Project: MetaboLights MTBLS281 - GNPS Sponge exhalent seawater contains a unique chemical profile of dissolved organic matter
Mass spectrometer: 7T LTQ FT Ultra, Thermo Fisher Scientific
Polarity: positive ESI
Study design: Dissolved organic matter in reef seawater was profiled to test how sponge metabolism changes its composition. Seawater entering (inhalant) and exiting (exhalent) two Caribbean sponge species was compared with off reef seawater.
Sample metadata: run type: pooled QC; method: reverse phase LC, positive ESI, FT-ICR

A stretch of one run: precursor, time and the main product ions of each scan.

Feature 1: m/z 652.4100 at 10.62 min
572.2469:4.2 | 590.1796:4.0 | 591.0560:5.5 | 608.1127:8.0 | 616.2626:13.2 | 616.8837:5.7 | 620.1542:4.8 | 634.1641:57.3 | 635.1820:100.0 | 642.9773:7.4

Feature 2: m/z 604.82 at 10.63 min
476.2926:6.7 | 542.0604:10.1 | 558.1447:11.6 | 560.2736:12.6 | 561.2700:13.6 | 568.0647:21.0 | 569.1259:20.5 | 573.2726:6.7 | 586.1298:93.8 | 587.2136:100.0

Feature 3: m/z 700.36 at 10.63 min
540.3840:5.5 | 620.0016:6.6 | 626.3998:5.1 | 628.2311:9.7 | 656.0833:41.1 | 664.0675:27.3 | 665.1114:10.9 | 668.0065:7.2 | 682.2079:100.0 | 683.1235:21.2

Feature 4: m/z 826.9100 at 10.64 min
545.3239:7.3 | 736.6301:8.2 | 764.1460:11.7 | 778.6224:8.0 | 782.2763:20.5 | 783.2838:14.4 | 790.2711:17.2 | 791.0629:14.0 | 808.1973:100.0 | 809.1644:62.0

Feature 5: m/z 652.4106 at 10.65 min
526.4078:3.5 | 591.1121:4.8 | 592.2385:3.6 | 609.1935:4.2 | 617.1499:5.9 | 618.2220:2.7 | 621.7290:2.5 | 635.2584:100.0 | 636.1821:64.0 | 644.0618:2.5

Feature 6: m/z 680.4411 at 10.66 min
309.1538:7.4 | 503.0550:5.6 | 582.1224:7.4 | 618.2341:5.6 | 635.2312:100.0 | 636.3383:17.5 | 644.2032:19.9 | 645.2935:10.0 | 662.1142:56.9 | 663.0720:26.0

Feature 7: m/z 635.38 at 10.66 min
309.0733:10.0 | 547.2164:10.2 | 573.3302:12.2 | 590.1652:9.3 | 591.2842:50.7 | 599.2158:17.2 | 603.0620:7.6 | 608.3190:8.4 | 617.1153:100.0 | 618.2441:29.7

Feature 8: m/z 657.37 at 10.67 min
585.3605:10.6 | 595.2844:14.7 | 602.9734:11.1 | 611.1309:12.1 | 613.3308:21.0 | 621.1707:26.1 | 638.8894:100.0 | 639.4305:50.7 | 640.1976:48.7 | 648.0229:13.5

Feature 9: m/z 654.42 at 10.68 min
549.1829:3.6 | 593.2258:5.3 | 609.0233:3.3 | 610.3002:5.3 | 611.0323:2.6 | 618.3484:9.3 | 619.1623:5.7 | 636.1835:82.7 | 637.1499:100.0 | 645.2461:3.6

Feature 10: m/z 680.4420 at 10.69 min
221.0546:4.5 | 265.0046:3.7 | 309.1294:4.1 | 352.9907:4.4 | 635.1804:100.0 | 636.2167:23.3 | 637.0864:3.9 | 645.1652:3.0 | 663.1484:23.7 | 664.1856:8.4

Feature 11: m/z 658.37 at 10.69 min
596.2578:9.3 | 598.3356:11.2 | 614.2225:18.1 | 615.1262:15.0 | 622.3014:14.8 | 623.2664:9.5 | 639.2575:12.0 | 640.2028:100.0 | 641.2340:39.9 | 649.4357:11.0

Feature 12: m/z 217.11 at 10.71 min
82.9482:5.1 | 110.9919:13.1 | 128.8673:4.6 | 154.9574:100.0 | 172.9619:70.8 | 174.1029:2.1 | 174.9874:1.7 | 189.1444:4.2 | 199.0053:62.0 | 199.9323:2.2

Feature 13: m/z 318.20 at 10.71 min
133.0111:21.8 | 154.9386:15.0 | 177.0805:23.8 | 199.0587:26.2 | 220.9495:36.1 | 243.0412:13.5 | 272.0968:15.5 | 273.1726:16.2 | 274.1645:18.5 | 300.0888:100.0

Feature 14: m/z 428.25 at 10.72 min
300.3438:4.0 | 366.1641:6.5 | 368.0079:7.4 | 374.0896:5.1 | 383.2899:3.8 | 384.1633:13.7 | 392.1196:7.5 | 393.0648:32.6 | 410.1491:78.0 | 411.0859:100.0

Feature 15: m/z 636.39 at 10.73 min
265.1731:8.3 | 574.3212:7.6 | 591.1185:13.2 | 592.2230:20.9 | 593.1213:12.1 | 600.1182:16.7 | 601.1377:8.4 | 604.1049:8.5 | 618.2752:100.0 | 619.2289:55.1

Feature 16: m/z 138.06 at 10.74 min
68.9098:10.0 | 82.0348:6.4 | 92.9939:3.2 | 93.8943:2.7 | 94.9203:11.1 | 95.9587:100.0 | 96.8766:20.1 | 109.9928:31.2 | 119.8840:55.2 | 120.9511:5.6

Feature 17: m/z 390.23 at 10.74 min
220.1257:29.0 | 267.1845:5.3 | 328.3459:7.9 | 330.2479:14.3 | 344.2151:6.3 | 346.2249:100.0 | 347.2520:4.6 | 354.1204:6.7 | 372.1941:67.3 | 372.9016:12.2

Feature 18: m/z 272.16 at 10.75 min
160.0178:5.0 | 185.9674:1.7 | 210.0705:1.8 | 212.0189:2.5 | 226.0568:6.6 | 228.1039:1.4 | 236.0638:14.3 | 244.1129:3.9 | 254.1340:100.0 | 255.1228:2.9

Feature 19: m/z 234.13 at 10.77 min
174.0535:2.1 | 176.0533:1.0 | 178.0315:1.4 | 188.1382:2.7 | 188.9972:1.5 | 190.1440:3.4 | 192.1370:3.4 | 206.1939:3.9 | 216.0997:26.9 | 217.0112:100.0

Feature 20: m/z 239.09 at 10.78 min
179.0359:12.6 | 193.0595:18.9 | 195.0304:6.8 | 197.0252:6.0 | 203.1642:10.8 | 206.9452:8.6 | 211.0846:6.7 | 220.0684:11.6 | 221.0107:100.0 | 239.0865:43.1

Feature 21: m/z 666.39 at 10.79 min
604.2041:6.9 | 605.1596:5.8 | 622.2808:12.4 | 623.0235:9.1 | 630.1274:10.2 | 631.0556:19.7 | 647.7464:18.9 | 648.3252:74.1 | 649.2096:100.0 | 656.8606:7.3

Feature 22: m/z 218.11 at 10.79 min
125.9848:13.8 | 155.0353:46.1 | 155.9841:100.0 | 167.9736:30.2 | 172.9925:22.4 | 174.0585:62.2 | 190.0832:15.6 | 199.0043:16.2 | 200.0192:88.6 | 200.9921:15.5

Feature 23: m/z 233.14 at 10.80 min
163.0440:1.3 | 173.1956:2.2 | 175.1749:2.0 | 187.1686:3.9 | 188.0115:1.9 | 190.1464:1.3 | 191.0027:6.2 | 205.0979:6.0 | 215.1270:28.9 | 216.0240:100.0

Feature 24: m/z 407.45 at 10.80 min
361.0691:17.1 | 362.2234:15.6 | 363.1607:8.7 | 364.1530:8.9 | 371.2408:14.7 | 372.2150:10.3 | 375.1609:8.3 | 377.3611:7.0 | 389.1068:100.0 | 390.1088:40.7

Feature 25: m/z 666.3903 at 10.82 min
367.2116:3.1 | 587.2623:3.5 | 604.2475:4.2 | 605.1414:7.3 | 621.3440:5.3 | 623.2100:12.3 | 631.1192:13.5 | 632.0640:8.9 | 649.1036:100.0 | 650.1124:69.3

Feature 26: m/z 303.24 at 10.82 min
144.0517:10.0 | 243.0430:4.8 | 257.1441:14.3 | 258.0877:8.5 | 259.0629:5.6 | 261.1517:4.9 | 273.1586:98.0 | 275.0593:8.4 | 285.0768:100.0 | 285.9922:16.2

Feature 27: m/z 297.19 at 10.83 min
109.0542:8.1 | 233.0659:6.0 | 237.0599:18.4 | 251.0437:16.6 | 251.9875:6.8 | 261.1271:13.5 | 269.1948:10.3 | 278.2120:13.5 | 279.0858:100.0 | 280.1475:7.7

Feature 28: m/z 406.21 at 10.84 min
152.0361:8.0 | 216.0452:10.6 | 308.1293:34.9 | 360.2558:9.8 | 362.1494:9.3 | 370.1881:16.3 | 376.2561:75.9 | 377.2305:10.2 | 388.2069:100.0 | 389.0792:15.7

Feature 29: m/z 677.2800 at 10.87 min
597.3349:8.0 | 615.1391:9.3 | 624.1239:7.5 | 632.1797:16.9 | 633.3274:16.2 | 640.3051:8.1 | 641.2567:40.4 | 658.1967:39.4 | 659.1702:100.0 | 660.2155:12.3

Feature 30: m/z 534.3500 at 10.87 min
473.2220:9.0 | 488.1304:7.6 | 489.1014:10.2 | 490.1905:18.6 | 491.2664:6.6 | 498.1651:17.0 | 499.0020:10.9 | 516.1926:100.0 | 517.1698:98.8 | 524.6933:7.7

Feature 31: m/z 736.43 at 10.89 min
648.2526:4.3 | 692.1524:16.2 | 700.0743:10.7 | 701.1796:4.0 | 717.5381:5.0 | 718.2521:100.0 | 719.1598:31.2 | 723.5835:7.1 | 726.5825:3.8 | 727.6489:7.6

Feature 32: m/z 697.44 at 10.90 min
617.1895:4.1 | 623.2869:3.9 | 635.3802:4.9 | 653.3076:5.8 | 661.3314:12.2 | 662.0959:3.9 | 679.0397:45.4 | 679.5610:17.9 | 680.1743:100.0 | 687.8055:8.2

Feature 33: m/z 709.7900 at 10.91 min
630.2953:5.3 | 665.2341:20.8 | 666.2006:9.0 | 673.0216:10.9 | 674.1784:7.0 | 680.3280:5.6 | 691.2316:100.0 | 692.1918:56.6 | 700.1403:7.1 | 700.7758:9.2

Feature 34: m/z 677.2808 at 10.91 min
632.2953:8.2 | 633.3046:10.7 | 634.5557:8.6 | 635.5056:8.6 | 642.1568:21.8 | 643.2739:10.6 | 659.3190:45.0 | 660.2610:100.0 | 661.2293:17.6 | 668.7549:11.4

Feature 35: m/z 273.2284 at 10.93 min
113.9804:55.6 | 128.1665:2.5 | 160.0186:8.1 | 182.0314:28.6 | 214.0891:100.0 | 224.1557:6.5 | 227.1086:2.3 | 229.0650:1.9 | 255.1252:13.5 | 256.1547:8.6

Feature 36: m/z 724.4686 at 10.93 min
591.1172:5.8 | 679.2441:100.0 | 680.2994:12.1 | 688.3222:9.9 | 689.1378:4.8 | 693.2999:9.1 | 706.0344:49.4 | 706.5969:16.5 | 707.1532:8.3 | 715.2812:7.3

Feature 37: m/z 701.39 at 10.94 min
552.1469:4.7 | 639.3946:4.9 | 657.4594:15.4 | 658.2488:5.1 | 665.3511:8.7 | 669.1004:9.9 | 681.3893:4.6 | 683.1733:100.0 | 684.1630:14.6 | 691.4591:6.4

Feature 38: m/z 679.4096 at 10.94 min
591.2290:19.5 | 617.3447:11.2 | 635.2776:37.5 | 636.4820:10.9 | 643.1323:25.8 | 656.5873:7.6 | 660.3321:9.3 | 661.1548:100.0 | 662.2621:22.9 | 669.9991:13.6

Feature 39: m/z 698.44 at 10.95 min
578.2336:4.5 | 636.2971:5.4 | 637.2588:5.5 | 644.3590:3.1 | 654.1836:12.3 | 662.2371:15.0 | 663.1581:9.1 | 680.2492:87.0 | 681.2310:100.0 | 689.5684:3.9

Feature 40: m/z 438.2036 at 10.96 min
242.2013:5.6 | 260.2520:9.3 | 340.2714:23.8 | 358.2070:3.1 | 376.2425:100.0 | 377.2449:13.6 | 394.2448:3.7 | 419.2159:4.2 | 420.1830:16.4 | 421.0893:5.0

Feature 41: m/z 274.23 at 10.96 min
113.9574:40.9 | 114.9712:19.9 | 182.0663:8.5 | 183.0863:21.0 | 214.0564:28.6 | 215.0896:100.0 | 225.2198:8.6 | 246.1446:7.0 | 256.0911:50.0 | 257.0619:14.9

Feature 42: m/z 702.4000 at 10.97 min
575.2204:6.0 | 640.3309:10.3 | 641.3094:9.6 | 648.2079:7.2 | 658.2571:37.0 | 659.2744:5.2 | 666.1700:11.6 | 667.1177:9.4 | 684.2297:100.0 | 685.1213:24.0

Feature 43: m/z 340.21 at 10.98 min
177.0001:20.9 | 199.0878:46.9 | 220.9957:24.7 | 243.0597:34.3 | 294.0411:15.5 | 295.0929:19.1 | 296.1435:17.9 | 304.1763:16.1 | 322.1413:100.0 | 323.1231:30.7

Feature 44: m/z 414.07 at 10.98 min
226.1338:11.3 | 268.1361:77.0 | 286.1873:22.9 | 336.0826:10.6 | 354.0959:12.1 | 368.1337:8.2 | 378.1007:9.9 | 395.1456:19.3 | 396.1587:100.0 | 397.0426:11.7

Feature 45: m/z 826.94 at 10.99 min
407.3812:11.0 | 721.5465:10.6 | 764.3165:16.4 | 783.1432:9.8 | 790.1583:27.0 | 791.3449:22.1 | 796.9763:8.3 | 803.9853:16.0 | 808.2068:100.0 | 809.1705:56.2

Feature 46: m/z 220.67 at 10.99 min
175.0472:12.5 | 176.1137:12.1 | 177.0363:20.3 | 178.0035:18.7 | 178.9987:23.8 | 191.9988:24.7 | 193.0643:17.7 | 202.0812:100.0 | 203.0224:99.1 | 204.0635:15.5

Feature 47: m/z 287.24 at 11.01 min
86.0491:1.7 | 124.9421:14.6 | 141.9469:100.0 | 214.1663:10.6 | 231.1130:2.0 | 241.0401:2.6 | 243.1720:1.9 | 259.0415:2.7 | 269.0662:14.3 | 270.1274:4.9

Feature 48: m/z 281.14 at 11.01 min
217.1106:5.7 | 219.1375:11.8 | 235.1235:13.8 | 236.0350:4.4 | 237.0641:6.7 | 245.0162:17.3 | 253.1024:5.9 | 262.0303:5.6 | 263.0006:100.0 | 264.0820:6.7

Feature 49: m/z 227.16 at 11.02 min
126.9931:6.2 | 166.9944:6.2 | 167.9904:5.4 | 181.0541:9.9 | 182.9142:5.3 | 191.0719:6.5 | 199.0181:12.9 | 208.9759:100.0 | 210.1897:5.2 | 213.1586:21.9

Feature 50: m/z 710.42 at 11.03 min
564.1375:6.0 | 648.2113:10.9 | 666.1205:19.8 | 666.9581:7.8 | 674.0443:8.3 | 674.5624:7.7 | 675.1970:13.9 | 678.2648:6.8 | 692.1122:75.2 | 693.1629:100.0

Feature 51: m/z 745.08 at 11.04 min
683.2878:24.0 | 700.1464:18.8 | 701.3166:39.1 | 708.1093:22.7 | 708.7556:18.9 | 709.4078:10.2 | 725.9414:61.8 | 726.4619:73.7 | 727.2357:100.0 | 735.5854:24.0

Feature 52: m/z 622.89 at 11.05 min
543.2889:9.9 | 576.9616:9.2 | 578.0727:23.3 | 579.1691:16.8 | 586.1821:11.8 | 586.9739:20.8 | 591.3096:9.3 | 604.1855:100.0 | 605.1868:77.3 | 613.4205:9.6

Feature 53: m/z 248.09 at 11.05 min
176.1688:8.9 | 188.0236:38.1 | 189.0953:11.9 | 192.1378:5.4 | 202.0132:21.6 | 204.1703:6.6 | 220.1355:9.3 | 229.0656:6.2 | 230.0290:100.0 | 231.0607:9.3

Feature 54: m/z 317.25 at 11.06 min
115.9788:19.1 | 158.0329:100.0 | 160.0604:7.6 | 225.2029:7.4 | 251.1605:10.2 | 257.2031:40.8 | 258.1759:13.9 | 287.1939:7.3 | 299.1100:43.8 | 300.1352:9.6

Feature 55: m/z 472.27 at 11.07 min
410.3441:3.5 | 426.1967:4.0 | 427.1033:3.1 | 428.2173:6.8 | 436.1296:5.0 | 437.0373:20.9 | 440.1848:3.5 | 453.3569:11.5 | 454.1520:40.5 | 455.0892:100.0

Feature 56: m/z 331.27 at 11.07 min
239.1289:13.2 | 251.1013:36.4 | 257.1419:76.7 | 258.1922:16.0 | 275.2621:44.0 | 283.1060:23.3 | 287.0673:13.2 | 295.1857:11.7 | 313.1421:100.0 | 314.0937:34.2

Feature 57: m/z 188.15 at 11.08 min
109.9968:4.0 | 125.8744:20.6 | 129.1569:4.5 | 141.8784:23.2 | 144.0565:9.8 | 145.9466:21.0 | 152.0322:7.1 | 160.0938:11.7 | 169.9984:100.0 | 171.0621:62.7

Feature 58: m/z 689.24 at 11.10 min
627.2046:14.8 | 635.4963:9.3 | 644.3458:10.0 | 645.1824:27.2 | 648.9471:9.4 | 652.2651:13.6 | 653.2963:11.4 | 670.2395:83.6 | 671.1767:100.0 | 672.0117:10.9

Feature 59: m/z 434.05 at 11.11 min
288.0641:16.5 | 374.0014:4.1 | 387.1620:5.0 | 388.0961:7.0 | 389.2100:7.3 | 390.1480:7.6 | 398.1413:6.3 | 415.1943:30.1 | 416.0313:100.0 | 416.9630:7.5

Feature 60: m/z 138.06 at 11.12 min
68.9495:3.9 | 82.0400:6.9 | 82.9626:2.6 | 94.8849:9.5 | 96.0154:100.0 | 106.0342:3.1 | 108.9615:1.8 | 109.9168:29.7 | 119.9461:49.4 | 123.0495:1.3

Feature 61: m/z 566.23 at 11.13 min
512.2984:6.2 | 521.2276:11.8 | 522.1856:17.2 | 529.2819:7.3 | 530.0726:14.2 | 530.9443:13.4 | 534.4600:6.1 | 547.2965:37.0 | 548.2041:100.0 | 549.0975:30.1

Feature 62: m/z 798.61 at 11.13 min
714.3712:5.2 | 752.5434:7.3 | 754.4037:11.0 | 762.0905:15.7 | 763.0540:10.2 | 779.5939:5.2 | 780.1887:100.0 | 781.1451:17.2 | 786.2512:10.7 | 789.4747:7.6

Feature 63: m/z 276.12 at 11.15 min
176.0049:4.8 | 202.0358:6.3 | 220.0220:5.0 | 230.1214:24.0 | 232.2086:15.7 | 234.1420:9.2 | 244.2495:5.6 | 248.1221:8.7 | 258.0967:100.0 | 258.9912:9.0

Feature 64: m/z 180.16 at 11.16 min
108.9595:3.9 | 122.0299:2.7 | 123.0404:2.9 | 134.0696:6.2 | 136.9436:2.8 | 137.9859:13.7 | 139.0605:3.5 | 151.9561:22.3 | 161.9927:100.0 | 162.9636:33.4

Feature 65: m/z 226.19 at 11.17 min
85.9174:28.4 | 113.0254:6.4 | 166.0338:37.7 | 166.9963:10.9 | 180.1713:8.5 | 184.0897:100.0 | 191.0241:6.6 | 198.1518:5.4 | 208.0359:56.6 | 209.1221:51.3

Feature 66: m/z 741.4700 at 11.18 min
636.1016:4.0 | 669.0464:4.7 | 679.2271:4.3 | 680.0989:4.6 | 696.5015:5.3 | 697.3002:6.1 | 698.3932:3.3 | 705.0574:7.2 | 723.1766:71.3 | 724.2682:100.0

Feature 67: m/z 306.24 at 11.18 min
124.0863:1.3 | 152.0746:1.4 | 166.0601:100.0 | 203.1152:1.1 | 246.1484:1.7 | 260.1723:2.8 | 261.0686:1.7 | 262.1556:2.1 | 288.0356:18.8 | 289.0225:4.4

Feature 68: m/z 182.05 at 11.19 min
122.0357:3.4 | 125.0385:2.9 | 135.9866:8.9 | 139.9974:13.8 | 148.9683:10.9 | 149.9468:51.1 | 154.0015:7.5 | 163.9852:100.0 | 165.0468:7.6 | 182.0508:6.9

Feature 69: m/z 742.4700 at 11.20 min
614.3989:3.8 | 662.0786:3.8 | 663.1490:3.5 | 688.2955:5.3 | 698.0912:19.5 | 706.3088:14.4 | 714.9001:3.1 | 723.4926:3.5 | 724.2343:100.0 | 725.2426:73.7

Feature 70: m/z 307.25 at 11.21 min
124.1573:2.5 | 166.0796:100.0 | 167.1204:17.4 | 261.1488:3.7 | 262.1569:2.8 | 271.0663:3.4 | 279.0997:2.7 | 289.0959:28.7 | 290.0945:3.7 | 307.2474:8.0

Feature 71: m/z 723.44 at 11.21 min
643.1246:7.2 | 661.1037:6.1 | 678.0698:6.5 | 679.2695:18.0 | 687.1488:22.3 | 693.2650:8.9 | 695.0387:6.3 | 705.1469:100.0 | 706.2061:10.9 | 713.9452:11.8

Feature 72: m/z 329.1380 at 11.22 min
215.1916:22.3 | 216.1990:5.8 | 265.0856:15.0 | 283.1245:12.1 | 285.2135:9.2 | 286.1568:4.6 | 293.0051:35.0 | 301.1535:8.6 | 311.0650:100.0 | 312.1370:8.4

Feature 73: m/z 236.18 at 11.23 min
111.9333:10.8 | 166.0943:69.3 | 166.9795:40.7 | 168.0753:100.0 | 180.0238:10.5 | 191.1498:11.9 | 194.1738:12.5 | 208.1295:57.5 | 218.0671:59.3 | 219.0962:24.2

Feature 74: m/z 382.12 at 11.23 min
318.2271:5.9 | 320.3125:5.2 | 336.1653:7.3 | 338.1873:7.8 | 346.2761:16.1 | 347.1426:5.5 | 363.2134:9.4 | 364.0770:100.0 | 365.0554:22.0 | 373.0591:21.2

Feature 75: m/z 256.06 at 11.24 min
127.9431:7.0 | 174.0053:10.2 | 175.0040:47.8 | 209.0423:74.9 | 209.9617:100.0 | 211.9627:63.3 | 226.0976:7.6 | 237.0341:27.0 | 238.0210:47.2 | 238.9923:14.2

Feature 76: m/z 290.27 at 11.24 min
96.9459:9.5 | 230.1563:8.0 | 244.1211:14.8 | 245.2072:7.7 | 246.1905:12.5 | 248.1863:9.6 | 262.0670:10.2 | 263.2386:8.4 | 272.0938:100.0 | 273.0449:34.4

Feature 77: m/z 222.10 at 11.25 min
116.0076:6.2 | 129.9840:6.2 | 147.9922:29.8 | 175.9495:7.6 | 177.0609:8.8 | 180.0014:8.2 | 194.1529:7.6 | 203.1119:10.9 | 204.0381:100.0 | 205.0250:6.0

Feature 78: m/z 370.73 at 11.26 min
323.9958:11.3 | 325.1840:13.5 | 326.1928:13.2 | 327.1362:12.0 | 335.1077:13.9 | 338.2289:10.2 | 352.1900:100.0 | 353.1095:84.4 | 354.0327:8.3 | 362.1300:65.4

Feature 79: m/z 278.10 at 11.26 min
174.0811:9.7 | 218.1845:10.0 | 232.1119:47.1 | 234.1083:7.2 | 236.1127:13.0 | 250.2380:11.8 | 259.2643:7.9 | 260.1358:100.0 | 261.0782:12.9 | 278.0991:14.8

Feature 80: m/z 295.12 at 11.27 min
248.1459:5.6 | 249.0908:11.9 | 250.2320:5.3 | 251.0822:9.6 | 252.1411:3.9 | 259.1366:11.6 | 267.1340:8.3 | 276.1728:29.4 | 277.0061:100.0 | 278.0725:9.4

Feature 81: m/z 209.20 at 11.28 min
121.0535:5.1 | 126.9757:89.4 | 148.9171:13.2 | 153.1032:5.9 | 163.1384:23.6 | 164.9606:6.0 | 167.0730:19.3 | 181.0083:16.0 | 191.0353:100.0 | 192.1359:7.7

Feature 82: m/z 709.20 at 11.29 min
655.2294:10.5 | 663.1460:7.3 | 664.2485:9.2 | 665.3207:21.8 | 666.3841:10.1 | 672.5091:7.7 | 673.0142:17.1 | 690.2903:44.0 | 691.2484:100.0 | 692.1531:12.8

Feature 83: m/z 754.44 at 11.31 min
691.1505:8.8 | 693.4470:5.4 | 700.1476:8.0 | 710.2017:16.4 | 711.1926:6.8 | 718.2769:17.2 | 719.0004:17.0 | 727.1395:6.9 | 736.1391:68.7 | 737.1932:100.0

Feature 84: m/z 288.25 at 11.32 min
128.0190:100.0 | 128.9778:28.4 | 205.0756:11.1 | 228.1986:5.4 | 229.1875:5.3 | 242.0619:16.8 | 243.0214:7.8 | 245.1798:18.8 | 270.0574:43.5 | 271.1485:10.1

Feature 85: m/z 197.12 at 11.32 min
106.9585:2.5 | 133.1752:1.4 | 135.0189:41.8 | 137.0140:1.8 | 151.1968:2.6 | 155.0134:3.2 | 161.0206:11.2 | 169.0870:1.8 | 179.0572:100.0 | 180.0094:2.2

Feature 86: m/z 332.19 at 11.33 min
243.1625:35.6 | 272.0287:9.1 | 279.1160:9.5 | 286.0803:25.5 | 287.1429:12.9 | 288.1301:15.9 | 296.0610:13.0 | 304.1819:14.1 | 314.0830:100.0 | 315.0074:20.4

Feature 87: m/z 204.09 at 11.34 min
126.0156:45.6 | 138.1030:8.7 | 144.0991:4.3 | 157.9125:4.0 | 160.1701:3.2 | 162.0309:9.3 | 167.9303:39.3 | 176.0149:10.6 | 185.9746:100.0 | 187.0286:8.0

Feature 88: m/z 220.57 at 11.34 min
161.1430:13.6 | 174.1085:15.7 | 175.0595:15.0 | 178.0823:18.0 | 179.0266:11.7 | 192.0984:23.0 | 192.9263:13.4 | 201.9564:100.0 | 202.9754:91.5 | 204.1150:12.0

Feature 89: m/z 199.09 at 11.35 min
68.9843:12.5 | 83.0345:21.7 | 96.9192:18.3 | 107.0165:15.2 | 110.9552:15.6 | 139.0622:12.8 | 153.1247:12.5 | 157.8907:15.1 | 163.1415:15.3 | 181.0223:100.0

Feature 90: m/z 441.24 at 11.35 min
395.0191:14.7 | 396.2138:6.6 | 397.1777:10.2 | 398.2464:8.5 | 404.7725:12.4 | 405.3105:8.0 | 422.3340:17.7 | 423.0819:100.0 | 424.1194:27.6 | 432.7612:8.3

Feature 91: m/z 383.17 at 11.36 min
319.1722:7.9 | 337.1029:13.7 | 338.0496:10.3 | 339.1133:12.2 | 340.1230:4.8 | 341.2290:4.5 | 347.2288:10.8 | 355.0384:6.8 | 365.1371:100.0 | 366.0957:8.6

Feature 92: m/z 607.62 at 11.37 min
545.1194:10.5 | 554.3215:6.2 | 561.1989:7.2 | 563.2401:13.6 | 564.2945:10.3 | 571.1393:13.8 | 571.9726:14.3 | 589.1879:100.0 | 590.2175:66.7 | 598.4144:5.5

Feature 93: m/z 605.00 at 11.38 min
480.4662:8.3 | 543.2599:10.1 | 559.1760:11.0 | 560.2276:14.7 | 561.1498:10.6 | 568.1870:9.4 | 569.0782:17.8 | 586.2000:87.7 | 587.1426:100.0 | 588.1515:14.4

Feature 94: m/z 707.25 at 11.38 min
643.2701:7.5 | 660.8868:7.9 | 662.9752:10.7 | 663.5958:12.4 | 671.5732:8.4 | 688.3553:27.3 | 689.2737:100.0 | 690.2077:15.6 | 697.6518:11.4 | 698.2721:9.6

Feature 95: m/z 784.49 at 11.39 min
309.0435:3.1 | 503.2601:3.4 | 722.2716:3.3 | 730.9824:3.2 | 740.2089:7.9 | 748.2653:3.8 | 752.3182:4.5 | 766.1372:32.2 | 767.1724:100.0 | 774.7644:3.7

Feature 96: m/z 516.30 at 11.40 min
393.3011:7.2 | 456.2002:4.3 | 470.9296:3.9 | 472.2457:8.6 | 480.2422:11.7 | 481.1584:12.1 | 497.4726:4.7 | 498.2141:54.3 | 499.1294:100.0 | 506.8190:4.2

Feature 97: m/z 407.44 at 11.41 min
216.2095:13.6 | 217.1931:14.4 | 347.1029:6.9 | 361.1190:11.7 | 362.1244:5.5 | 363.1951:11.4 | 371.1647:13.7 | 372.2880:9.9 | 389.0917:100.0 | 390.1703:40.3

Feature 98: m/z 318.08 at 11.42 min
151.9022:31.0 | 166.9424:100.0 | 178.9685:22.9 | 256.2137:23.9 | 257.1275:5.5 | 258.1707:3.5 | 273.0524:4.0 | 274.0270:3.6 | 300.0357:33.0 | 301.0077:4.4

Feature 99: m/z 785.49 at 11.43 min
639.5034:5.1 | 679.3070:6.0 | 723.1758:8.8 | 724.3699:5.6 | 741.3715:22.6 | 748.8385:8.6 | 753.1384:9.8 | 767.2125:74.4 | 768.2502:100.0 | 776.1583:6.7

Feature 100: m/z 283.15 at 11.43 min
211.0350:6.1 | 219.1031:6.3 | 237.1252:12.2 | 239.0002:8.8 | 247.0616:13.6 | 251.1189:6.2 | 255.0036:12.1 | 264.2719:10.3 | 265.0974:100.0 | 266.1123:11.5

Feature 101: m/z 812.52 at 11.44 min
750.1707:7.5 | 767.3925:38.8 | 768.2426:30.3 | 776.0532:12.7 | 776.7707:14.3 | 780.2252:6.1 | 785.8090:9.3 | 793.4604:9.1 | 794.1758:100.0 | 795.0410:26.0

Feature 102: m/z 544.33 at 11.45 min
195.0305:18.9 | 239.1647:22.7 | 305.1171:46.6 | 349.1118:45.7 | 499.1162:90.1 | 508.1806:19.6 | 509.2216:27.8 | 525.3702:14.9 | 526.2260:100.0 | 527.1633:46.7

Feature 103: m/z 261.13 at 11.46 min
154.9400:100.0 | 173.0274:55.2 | 215.1825:6.7 | 217.1172:19.9 | 219.0189:50.9 | 229.1302:17.3 | 233.1660:6.1 | 242.1001:4.3 | 243.0745:30.4 | 243.9289:5.4

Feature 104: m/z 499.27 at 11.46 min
195.0556:10.3 | 239.1514:9.8 | 305.1496:27.1 | 349.1677:26.8 | 393.1228:11.1 | 453.2756:19.2 | 455.2022:11.9 | 463.1279:14.6 | 481.1328:100.0 | 482.0922:29.8

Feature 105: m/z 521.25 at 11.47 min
345.0861:28.3 | 389.1876:24.2 | 459.1853:7.9 | 475.1635:8.6 | 477.1262:17.0 | 485.0722:16.7 | 502.2880:18.1 | 503.1340:100.0 | 504.1421:23.6 | 512.5244:11.9

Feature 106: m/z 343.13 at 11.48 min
156.0977:10.4 | 174.1082:100.0 | 175.0244:19.1 | 209.9476:10.5 | 296.9966:22.5 | 299.0344:9.2 | 315.0833:8.8 | 324.2481:16.0 | 325.0020:72.6 | 326.0419:14.5

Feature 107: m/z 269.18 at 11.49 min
205.1056:2.6 | 209.0565:5.9 | 210.1284:3.5 | 223.1637:12.8 | 224.9968:21.3 | 227.0888:2.6 | 233.1312:10.7 | 241.1445:5.9 | 251.0549:100.0 | 252.0367:8.8

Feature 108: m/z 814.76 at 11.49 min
566.2241:7.8 | 735.2651:8.8 | 743.1600:7.6 | 752.7143:7.6 | 753.7125:10.5 | 760.2459:12.8 | 768.1246:9.1 | 770.1377:12.0 | 796.1635:100.0 | 797.1694:23.6

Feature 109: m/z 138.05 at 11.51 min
81.9938:20.8 | 93.9695:3.8 | 95.0822:17.3 | 95.9353:100.0 | 96.8988:36.5 | 109.1487:7.2 | 109.9934:47.5 | 119.8945:94.4 | 121.0724:27.7 | 132.1769:12.8

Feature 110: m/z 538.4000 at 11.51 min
406.3600:71.3 | 466.3131:9.1 | 484.3170:16.8 | 492.1954:8.3 | 493.2290:13.3 | 494.2299:9.9 | 502.2073:26.0 | 503.0658:16.2 | 520.1664:100.0 | 521.1786:35.5

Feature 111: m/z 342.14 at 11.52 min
174.1085:59.0 | 175.0704:61.6 | 221.1707:8.5 | 296.1450:13.1 | 297.1315:11.4 | 306.1578:9.2 | 306.9135:8.4 | 314.1386:8.9 | 324.1036:100.0 | 325.0487:38.8

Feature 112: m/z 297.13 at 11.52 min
237.0256:9.5 | 250.2259:9.1 | 251.1080:11.5 | 252.1537:8.0 | 253.0461:7.4 | 261.0056:12.5 | 269.1247:10.5 | 278.1931:18.2 | 279.0675:100.0 | 280.0180:10.3

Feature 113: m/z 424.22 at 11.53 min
361.1444:5.4 | 370.2650:2.6 | 378.1662:4.3 | 379.1321:2.9 | 380.0773:5.3 | 388.1382:7.3 | 389.2595:4.6 | 405.2990:13.3 | 406.1676:100.0 | 407.1576:11.5

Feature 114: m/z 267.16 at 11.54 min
207.0156:7.2 | 208.9966:14.0 | 221.1298:15.5 | 223.0938:6.0 | 224.1197:10.7 | 225.1390:7.0 | 231.1039:14.1 | 239.1033:7.4 | 249.0809:100.0 | 250.1588:11.0

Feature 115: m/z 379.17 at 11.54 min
319.0964:5.1 | 333.0208:14.2 | 334.2170:4.5 | 335.1593:7.7 | 343.0129:11.1 | 347.1795:4.7 | 351.1241:6.2 | 360.1112:8.3 | 361.0143:100.0 | 361.9713:9.1

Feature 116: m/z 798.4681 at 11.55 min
698.7979:6.0 | 736.2159:7.0 | 754.0881:22.2 | 762.2985:16.6 | 763.1063:5.6 | 766.0356:6.4 | 771.3121:5.1 | 779.5285:7.7 | 780.2203:100.0 | 781.2475:59.8

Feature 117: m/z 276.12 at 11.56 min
216.0241:5.8 | 230.2018:22.0 | 231.1418:8.4 | 232.1138:13.0 | 232.9526:6.4 | 234.0313:10.4 | 248.1569:9.4 | 257.0604:7.5 | 258.0454:100.0 | 258.9734:11.1

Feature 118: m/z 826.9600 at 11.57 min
745.4392:10.9 | 780.3190:10.0 | 782.2896:13.4 | 783.4306:23.9 | 790.3140:26.5 | 791.0534:15.0 | 791.7136:10.8 | 794.8876:16.0 | 808.1906:100.0 | 809.0216:77.8
